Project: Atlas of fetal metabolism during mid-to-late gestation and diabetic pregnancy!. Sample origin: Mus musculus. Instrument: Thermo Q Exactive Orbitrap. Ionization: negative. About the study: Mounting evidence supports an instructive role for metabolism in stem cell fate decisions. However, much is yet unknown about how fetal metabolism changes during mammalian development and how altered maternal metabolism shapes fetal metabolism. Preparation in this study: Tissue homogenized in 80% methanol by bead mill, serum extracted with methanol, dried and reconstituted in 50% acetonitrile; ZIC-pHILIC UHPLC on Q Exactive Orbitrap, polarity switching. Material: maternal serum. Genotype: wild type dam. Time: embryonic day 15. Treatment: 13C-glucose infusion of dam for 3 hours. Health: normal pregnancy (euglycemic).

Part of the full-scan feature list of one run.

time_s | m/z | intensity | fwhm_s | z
450 | 99.0434 | 6.4e4 | 27 | -
450 | 103.0020 | 6.2e4 | 21 | -
450 | 185.1017 | 5.8e4 | 21 | -
450 | 304.2111 | 5.0e4 | 15 | -
453 | 124.0247 | 4.0e5 | 18 | -
453 | 128.0529 | 2.9e5 | 18 | -
453 | 547.1660 | 2.4e5 | 30 | -
453 | 129.0563 | 2.3e5 | 18 | -
453 | 372.1183 | 2.0e5 | 33 | -
453 | 286.9765 | 1.9e5 | 15 | -
453 | 521.0304 | 1.8e5 | 15 | -
453 | 272.9985 | 1.6e5 | 18 | -
453 | 555.1928 | 1.6e5 | 30 | -
453 | 382.0464 | 1.6e5 | 27 | -
453 | 253.0552 | 1.6e5 | 21 | -
453 | 492.1176 | 1.4e5 | 30 | 1
453 | 248.0705 | 1.3e5 | 25 | -
453 | 556.1961 | 1.2e5 | 30 | -
453 | 125.0338 | 1.1e5 | 18 | -
453 | 396.0168 | 1.1e5 | 18 | -
453 | 551.1796 | 9.1e4 | 24 | -
453 | 288.0746 | 7.9e4 | 12 | -
453 | 225.0604 | 7.4e4 | 19 | -
453 | 558.2056 | 7.3e4 | 27 | -
453 | 175.0595 | 6.9e4 | 36 | -
453 | 152.0336 | 5.5e4 | 45 | -
453 | 199.1687 | 5.2e4 | 18 | -
456 | 145.1061 | 5.2e5 | 12 | -
456 | 113.0339 | 4.3e5 | 18 | -
456 | 334.1538 | 4.0e5 | 18 | -
456 | 553.1860 | 3.9e5 | 30 | 1
456 | 335.0935 | 3.5e5 | 36 | -
456 | 145.0553 | 2.9e5 | 15 | -
456 | 146.0437 | 2.8e5 | 39 | -
456 | 291.1297 | 2.6e5 | 12 | -
456 | 242.0504 | 2.2e5 | 27 | -
456 | 314.1160 | 2.1e5 | 15 | -
456 | 191.0546 | 2.0e5 | 24 | -
456 | 559.2058 | 2.0e5 | 34 | -
456 | 548.1693 | 1.7e5 | 30 | -
456 | 315.1181 | 1.6e5 | 12 | -
456 | 167.0421 | 1.6e5 | 21 | -
456 | 498.1376 | 1.5e5 | 30 | -
456 | 356.1478 | 1.4e5 | 12 | -
456 | 549.1728 | 1.3e5 | 30 | -
456 | 552.1871 | 1.2e5 | 34 | -
456 | 183.0282 | 1.0e5 | 142 | -
456 | 308.0311 | 9.3e4 | 12 | -
456 | 417.9984 | 7.1e4 | 12 | -
456 | 546.1693 | 6.2e4 | 18 | -
456 | 171.1011 | 4.2e4 | 15 | -
459 | 266.0869 | 5.6e5 | 15 | 1
459 | 188.1024 | 4.7e5 | 18 | -
459 | 382.1021 | 4.5e5 | 15 | -
459 | 147.0281 | 3.9e5 | 73 | -
459 | 272.1072 | 3.3e5 | 15 | -
459 | 175.0709 | 2.9e5 | 12 | -
459 | 145.0488 | 2.8e5 | 27 | -
459 | 161.0551 | 2.3e5 | 18 | -
459 | 388.1231 | 2.1e5 | 15 | -
459 | 170.9953 | 2.1e5 | 70 | -
459 | 114.0180 | 2.0e5 | 18 | -
459 | 343.0439 | 1.9e5 | 15 | -
459 | 365.1191 | 1.8e5 | 12 | -
459 | 218.0655 | 1.6e5 | 18 | -
459 | 299.0962 | 1.4e5 | 15 | -
459 | 297.9711 | 1.3e5 | 15 | -
459 | 171.0177 | 1.2e5 | 15 | -
459 | 275.0453 | 1.1e5 | 61 | -
459 | 278.0413 | 1.0e5 | 12 | -
459 | 417.1860 | 1.0e5 | 30 | -
459 | 249.0537 | 9.7e4 | 18 | -
459 | 391.1009 | 8.4e4 | 12 | -
459 | 377.1013 | 8.0e4 | 21 | -
459 | 259.0561 | 7.6e4 | 12 | -
459 | 111.0071 | 5.9e4 | 70 | -
459 | 159.0281 | 5.8e4 | 15 | -
459 | 147.0556 | 5.7e4 | 21 | -
459 | 91.0204 | 5.6e4 | 45 | -
459 | 202.1180 | 5.5e4 | 12 | -
462 | 305.0977 | 5.1e5 | 12 | -
462 | 217.0814 | 3.7e5 | 15 | -
462 | 273.0063 | 3.2e5 | 18 | -
462 | 312.0933 | 1.7e5 | 28 | -
462 | 371.0814 | 1.6e5 | 24 | 1
462 | 196.0270 | 1.3e5 | 15 | -
462 | 220.0916 | 1.3e5 | 9 | -
462 | 293.0974 | 1.1e5 | 12 | -
462 | 199.0361 | 9.7e4 | 12 | -
462 | 122.0010 | 7.1e4 | 15 | -
465 | 289.0689 | 5.1e5 | 15 | -
465 | 166.0162 | 3.2e5 | 12 | -
465 | 299.0234 | 3.0e5 | 9 | -
465 | 341.1071 | 2.2e5 | 18 | -
465 | 192.0685 | 2.1e5 | 18 | -
465 | 144.0046 | 2.1e5 | 49 | -
465 | 444.1701 | 2.0e5 | 15 | -
465 | 168.0229 | 1.8e5 | 12 | -
465 | 170.0442 | 9.1e4 | 12 | -
465 | 182.9717 | 7.9e4 | 12 | -
468 | 454.0428 | 3.6e5 | 15 | -
468 | 130.9992 | 3.2e5 | 15 | -
468 | 512.1008 | 3.0e5 | 12 | -
468 | 328.9857 | 1.9e5 | 21 | -
468 | 225.0980 | 1.9e5 | 15 | -
468 | 291.0463 | 1.8e5 | 27 | -
468 | 578.1485 | 1.6e5 | 12 | -
468 | 505.0381 | 1.0e5 | 12 | -
468 | 584.1714 | 9.3e4 | 27 | -
471 | 164.0671 | 5.9e5 | 18 | -
471 | 329.0671 | 4.1e5 | 15 | -
471 | 545.1019 | 4.1e5 | 12 | -
471 | 462.0658 | 3.8e5 | 15 | -
471 | 291.1140 | 2.3e5 | 27 | -
471 | 344.0038 | 1.6e5 | 12 | -
474 | 169.9748 | 5.5e5 | 15 | -
474 | 164.0378 | 4.6e5 | 12 | -
474 | 164.0157 | 4.3e5 | 21 | -
474 | 328.9966 | 3.8e5 | 15 | -
474 | 328.9796 | 2.4e5 | 12 | -
474 | 183.9905 | 2.1e5 | 12 | -
474 | 163.9953 | 1.6e5 | 18 | -
474 | 182.9896 | 1.3e5 | 133 | -
477 | 337.0183 | 5.5e5 | 18 | -
477 | 168.0047 | 5.3e5 | 12 | -
477 | 166.5081 | 4.6e5 | 18 | -
477 | 476.0816 | 3.6e5 | 12 | -
477 | 284.0314 | 3.2e5 | 15 | -
477 | 244.0002 | 3.0e5 | 15 | -
477 | 311.0181 | 2.8e5 | 15 | -
477 | 616.0945 | 2.1e5 | 15 | -
477 | 80.1185 | 2.1e5 | 15 | -
477 | 90.9697 | 2.0e5 | 18 | -
477 | 73.2294 | 1.9e5 | 15 | -
477 | 71.5662 | 1.6e5 | 12 | -
477 | 272.0316 | 1.6e5 | 9 | -
477 | 125.9846 | 1.5e5 | 18 | -
477 | 73.3420 | 1.5e5 | 12 | -
477 | 140.0007 | 1.3e5 | 15 | -
477 | 164.4903 | 1.2e5 | 12 | -
477 | 369.0598 | 1.1e5 | 25 | -
477 | 77.2961 | 9.9e4 | 12 | -
477 | 143.0807 | 8.3e4 | 21 | -
477 | 112.9593 | 8.1e4 | 144 | -
477 | 159.1120 | 7.2e4 | 24 | -
477 | 102.0180 | 6.4e4 | 40 | -
480 | 72.7705 | 4.5e5 | 21 | -
480 | 123.0415 | 4.4e5 | 21 | -
480 | 328.9447 | 4.3e5 | 18 | -
480 | 163.9802 | 4.0e5 | 15 | -
480 | 164.0391 | 3.9e5 | 18 | -
480 | 583.1714 | 3.4e5 | 21 | -
480 | 647.0800 | 3.4e5 | 12 | -
480 | 809.1064 | 3.4e5 | 12 | -
480 | 329.1937 | 2.9e5 | 21 | -
480 | 329.0840 | 2.9e5 | 15 | -
480 | 291.0125 | 2.8e5 | 27 | -
480 | 273.0720 | 2.6e5 | 27 | -
480 | 71.4542 | 2.2e5 | 12 | -
480 | 145.5381 | 2.0e5 | 18 | -
480 | 291.1088 | 2.0e5 | 27 | -
480 | 291.1189 | 1.6e5 | 27 | -
480 | 291.9523 | 1.1e5 | 21 | -
480 | 86.0225 | 7.7e4 | 25 | -
483 | 78.2630 | 4.8e5 | 16 | -
483 | 248.0172 | 4.8e5 | 12 | -
483 | 164.0300 | 4.6e5 | 9 | -
483 | 147.0476 | 2.3e5 | 15 | -
483 | 247.5169 | 2.3e5 | 9 | -
483 | 504.1241 | 1.9e5 | 13 | -
483 | 212.0639 | 1.6e5 | 13 | -
483 | 268.0540 | 1.6e5 | 13 | -
483 | 256.0538 | 1.4e5 | 13 | -
483 | 148.0508 | 1.3e5 | 21 | -
483 | 183.0292 | 1.1e5 | 92 | -
483 | 78.5135 | 1.1e5 | 13 | -
483 | 187.0707 | 9.9e4 | 18 | -
486 | 495.0394 | 5.6e5 | 13 | -
486 | 291.2188 | 5.1e5 | 19 | -
486 | 313.1940 | 5.0e5 | 16 | -
486 | 335.0331 | 4.9e5 | 22 | -
486 | 941.1691 | 4.7e5 | 16 | 1
486 | 291.2099 | 3.7e5 | 28 | -
486 | 627.6109 | 3.1e5 | 16 | -
486 | 313.0814 | 3.0e5 | 19 | -
486 | 470.5813 | 2.2e5 | 10 | 2
486 | 247.0161 | 2.2e5 | 12 | -
486 | 253.0305 | 2.1e5 | 25 | -
486 | 628.6100 | 2.1e5 | 13 | -
486 | 110.0074 | 1.7e5 | 13 | -
486 | 182.8966 | 1.2e5 | 45 | -
489 | 488.1460 | 4.4e5 | 13 | -
489 | 166.0274 | 1.7e5 | 16 | -
489 | 313.0868 | 1.6e5 | 19 | -
489 | 252.0172 | 1.2e5 | 13 | -
489 | 177.0970 | 8.8e4 | 13 | -
489 | 239.9991 | 7.9e4 | 13 | -
489 | 742.0220 | 7.4e4 | 16 | -
493 | 166.0207 | 5.0e5 | 22 | 2
493 | 341.9975 | 2.7e5 | 16 | -
493 | 176.0936 | 2.7e5 | 16 | -
493 | 649.0904 | 1.4e5 | 19 | -
493 | 182.9372 | 1.2e5 | 40 | -
493 | 281.2665 | 6.0e4 | 90 | -
493 | 116.0449 | 5.7e4 | 13 | -
493 | 142.0492 | 4.4e4 | 45 | -
493 | 91.0384 | 4.2e4 | 61 | -
493 | 143.0697 | 3.6e4 | 61 | -
493 | 157.0601 | 3.3e4 | 13 | -
496 | 286.0015 | 4.3e5 | 19 | 1
496 | 607.1289 | 3.3e5 | 16 | -
496 | 667.0538 | 1.4e5 | 16 | -
496 | 429.9671 | 1.4e5 | 51 | -
496 | 133.0319 | 1.2e5 | 9 | -
496 | 222.4829 | 1.1e5 | 67 | -
496 | 275.0452 | 1.1e5 | 19 | -
496 | 115.0020 | 1.0e5 | 41 | -
496 | 113.0227 | 4.8e4 | 64 | -
496 | 257.0349 | 4.5e4 | 19 | -
499 | 176.9917 | 4.3e5 | 16 | 2
499 | 177.9910 | 2.9e5 | 16 | -
499 | 115.0384 | 1.4e5 | 37 | -
499 | 263.0088 | 1.2e5 | 13 | -
499 | 669.0510 | 1.0e5 | 13 | -
499 | 666.0532 | 9.2e4 | 13 | -
499 | 176.4952 | 7.6e4 | 13 | -
499 | 671.0498 | 6.5e4 | 13 | -
499 | 254.0330 | 5.8e4 | 13 | -
499 | 483.1080 | 5.8e4 | 22 | -
499 | 296.0362 | 4.3e4 | 13 | -
499 | 143.0333 | 4.2e4 | 28 | -
499 | 134.0349 | 4.0e4 | 16 | -
499 | 205.1583 | 2.3e4 | 83 | -
499 | 111.0183 | 2.2e4 | 45 | -
502 | 224.0220 | 3.6e5 | 16 | -
502 | 463.0954 | 1.5e5 | 12 | -
502 | 194.0113 | 7.0e4 | 12 | -
502 | 373.0635 | 6.8e4 | 12 | -
502 | 547.1354 | 5.5e4 | 22 | -
502 | 174.0149 | 4.5e4 | 13 | -
502 | 218.0294 | 3.8e4 | 28 | -
502 | 501.1188 | 2.7e4 | 12 | -
502 | 279.2317 | 2.1e4 | 80 | -
505 | 274.1034 | 5.9e5 | 16 | -
505 | 173.0075 | 5.5e5 | 19 | -
505 | 173.4952 | 5.5e5 | 16 | -
505 | 275.1065 | 1.9e5 | 16 | -
505 | 229.0105 | 1.9e5 | 16 | -
505 | 363.0319 | 1.9e5 | 13 | -
505 | 276.1100 | 1.7e5 | 16 | -
505 | 174.0109 | 1.6e5 | 19 | -
505 | 381.0423 | 1.5e5 | 13 | 1
505 | 255.0461 | 1.5e5 | 25 | -
505 | 80.9731 | 9.6e4 | 16 | -
505 | 175.0145 | 9.3e4 | 19 | -
505 | 337.0399 | 8.9e4 | 22 | -
505 | 505.0774 | 7.9e4 | 35 | 1
505 | 103.9973 | 7.8e4 | 90 | -
505 | 190.9914 | 7.8e4 | 16 | -
505 | 277.1133 | 7.7e4 | 13 | -
505 | 662.0589 | 7.1e4 | 19 | -
505 | 365.0342 | 6.0e4 | 12 | -
505 | 341.1074 | 5.7e4 | 25 | -
505 | 191.0075 | 5.1e4 | 22 | -
505 | 663.0577 | 4.9e4 | 13 | -
505 | 385.0619 | 4.7e4 | 19 | -
505 | 217.0144 | 4.2e4 | 25 | -
505 | 176.0177 | 4.1e4 | 12 | -
505 | 184.8923 | 3.3e4 | 58 | -
505 | 94.9543 | 2.8e4 | 45 | -
505 | 129.0222 | 2.5e4 | 13 | -
508 | 87.0072 | 5.6e5 | 29 | 1
508 | 112.0387 | 5.2e5 | 16 | 1
508 | 111.0071 | 4.6e5 | 29 | 1
508 | 190.0164 | 3.6e5 | 16 | -
508 | 173.9939 | 2.6e5 | 12 | -
508 | 85.0279 | 2.4e5 | 32 | -
508 | 390.9796 | 2.4e5 | 29 | 1
508 | 313.0029 | 1.8e5 | 32 | -
508 | 294.9921 | 1.5e5 | 28 | -
508 | 115.0488 | 1.4e5 | 16 | -
508 | 260.0222 | 1.2e5 | 22 | -
508 | 427.0514 | 1.1e5 | 16 | -
508 | 119.0231 | 1.1e5 | 19 | -
508 | 194.0284 | 1.1e5 | 25 | 1
508 | 426.0202 | 1.1e5 | 16 | -
508 | 409.0413 | 1.0e5 | 16 | -
508 | 368.9833 | 8.7e4 | 16 | -
508 | 83.0123 | 7.9e4 | 25 | -
508 | 255.0586 | 7.4e4 | 19 | -
508 | 355.0502 | 6.5e4 | 22 | -
508 | 369.9806 | 6.3e4 | 12 | -
508 | 146.9807 | 6.2e4 | 26 | -
508 | 389.9834 | 6.2e4 | 26 | -
508 | 661.0601 | 5.8e4 | 16 | -
508 | 425.1029 | 5.8e4 | 16 | -
508 | 130.9970 | 5.4e4 | 29 | -
508 | 129.0339 | 5.0e4 | 32 | -
508 | 468.9567 | 4.9e4 | 29 | -
508 | 312.0066 | 4.8e4 | 26 | -
508 | 197.0384 | 4.3e4 | 22 | -
508 | 147.0337 | 4.3e4 | 16 | -
508 | 128.9785 | 4.3e4 | 22 | -
508 | 293.9963 | 3.9e4 | 29 | -
508 | 400.0535 | 3.7e4 | 12 | -
508 | 182.9458 | 3.2e4 | 35 | -
508 | 285.9883 | 2.9e4 | 19 | -
508 | 94.9890 | 2.7e4 | 86 | -
508 | 677.0378 | 2.7e4 | 12 | -
508 | 249.1484 | 2.5e4 | 77 | -
511 | 166.0130 | 4.9e5 | 16 | 1
511 | 165.0388 | 2.8e5 | 29 | 1
511 | 372.9689 | 1.6e5 | 29 | -
511 | 120.0108 | 1.4e5 | 16 | -
511 | 122.0230 | 1.4e5 | 19 | -
511 | 191.0872 | 8.9e4 | 26 | -
511 | 190.9886 | 8.6e4 | 16 | -
511 | 553.0739 | 8.4e4 | 16 | -
511 | 191.0092 | 6.5e4 | 22 | -
511 | 327.0667 | 5.1e4 | 41 | -
511 | 147.0223 | 5.0e4 | 19 | -
511 | 521.0544 | 4.9e4 | 29 | -
511 | 212.0392 | 4.8e4 | 19 | -
511 | 371.9727 | 4.6e4 | 26 | -
511 | 208.0449 | 4.1e4 | 22 | -
511 | 209.1098 | 3.7e4 | 16 | -
511 | 209.0187 | 3.3e4 | 19 | -
511 | 544.1703 | 2.6e4 | 19 | -
511 | 147.0371 | 2.2e4 | 23 | -
511 | 161.0075 | 2.1e4 | 26 | -
511 | 408.9900 | 2.0e4 | 16 | -
514 | 120.0277 | 4.4e5 | 10 | -
514 | 135.0282 | 2.6e5 | 45 | -
514 | 99.0071 | 2.3e5 | 26 | 1
514 | 260.9976 | 1.9e5 | 16 | -
514 | 545.1734 | 1.5e5 | 19 | -
514 | 210.0271 | 1.4e5 | 16 | -
514 | 258.0373 | 9.3e4 | 16 | -
514 | 152.9789 | 9.2e4 | 25 | -
514 | 229.0921 | 8.1e4 | 26 | -
514 | 117.0035 | 7.1e4 | 13 | -
514 | 175.0232 | 6.8e4 | 19 | -
514 | 174.0503 | 6.0e4 | 13 | -
514 | 569.0513 | 5.2e4 | 16 | -
514 | 293.0114 | 5.1e4 | 22 | -
514 | 129.0016 | 4.4e4 | 22 | -
514 | 118.0394 | 3.1e4 | 38 | -
514 | 129.0125 | 3.0e4 | 22 | -
514 | 423.0378 | 2.9e4 | 13 | -
514 | 619.9893 | 2.7e4 | 13 | -
514 | 527.0591 | 2.1e4 | 26 | -
514 | 402.1054 | 2.0e4 | 16 | -
518 | 185.0747 | 4.6e5 | 26 | -
518 | 253.0488 | 2.2e5 | 16 | -
518 | 73.0279 | 2.1e5 | 19 | -
518 | 150.0382 | 1.7e5 | 16 | 1
518 | 352.1442 | 1.7e5 | 26 | -
518 | 563.1839 | 1.4e5 | 19 | -
518 | 121.0311 | 9.9e4 | 13 | -
518 | 364.9833 | 8.9e4 | 32 | -
518 | 382.9939 | 8.7e4 | 32 | -
518 | 667.2062 | 8.0e4 | 19 | -
518 | 335.1371 | 8.0e4 | 26 | -
518 | 251.0025 | 7.8e4 | 13 | -
518 | 147.0749 | 7.5e4 | 19 | -
518 | 260.9920 | 7.2e4 | 13 | -
518 | 213.0002 | 6.4e4 | 25 | -
518 | 328.9795 | 6.0e4 | 13 | -
518 | 167.0560 | 5.5e4 | 51 | -
518 | 191.0450 | 4.8e4 | 26 | -
518 | 171.0397 | 4.3e4 | 19 | -
518 | 184.0712 | 4.2e4 | 26 | -
518 | 683.1835 | 4.0e4 | 16 | -
518 | 192.9714 | 3.9e4 | 19 | -
518 | 123.0468 | 3.8e4 | 29 | -
518 | 149.0534 | 3.0e4 | 23 | -
518 | 355.1520 | 2.7e4 | 20 | -
518 | 178.0705 | 2.4e4 | 13 | -
521 | 146.0159 | 3.3e5 | 10 | -
521 | 375.1295 | 1.2e5 | 20 | -
521 | 167.0641 | 9.1e4 | 26 | -
521 | 105.0362 | 7.6e4 | 29 | -
521 | 467.9557 | 5.9e4 | 23 | -
521 | 251.0742 | 4.3e4 | 16 | -
521 | 117.0132 | 4.2e4 | 13 | -
521 | 93.0161 | 3.8e4 | 87 | -
521 | 689.1881 | 3.4e4 | 13 | -
521 | 782.1191 | 2.4e4 | 13 | -
521 | 293.1748 | 2.2e4 | 32 | -
524 | 261.0717 | 4.6e5 | 13 | 1
524 | 398.1285 | 2.7e5 | 20 | 1
524 | 307.1499 | 1.8e5 | 20 | 1
524 | 351.0109 | 1.4e5 | 23 | -
524 | 172.9564 | 1.3e5 | 20 | -
524 | 182.9371 | 1.0e5 | 10 | -
524 | 313.1700 | 1.0e5 | 20 | -
524 | 182.9541 | 9.5e4 | 64 | -
524 | 169.0965 | 9.3e4 | 93 | -
524 | 182.9557 | 9.3e4 | 39 | -
524 | 122.9659 | 7.9e4 | 20 | -
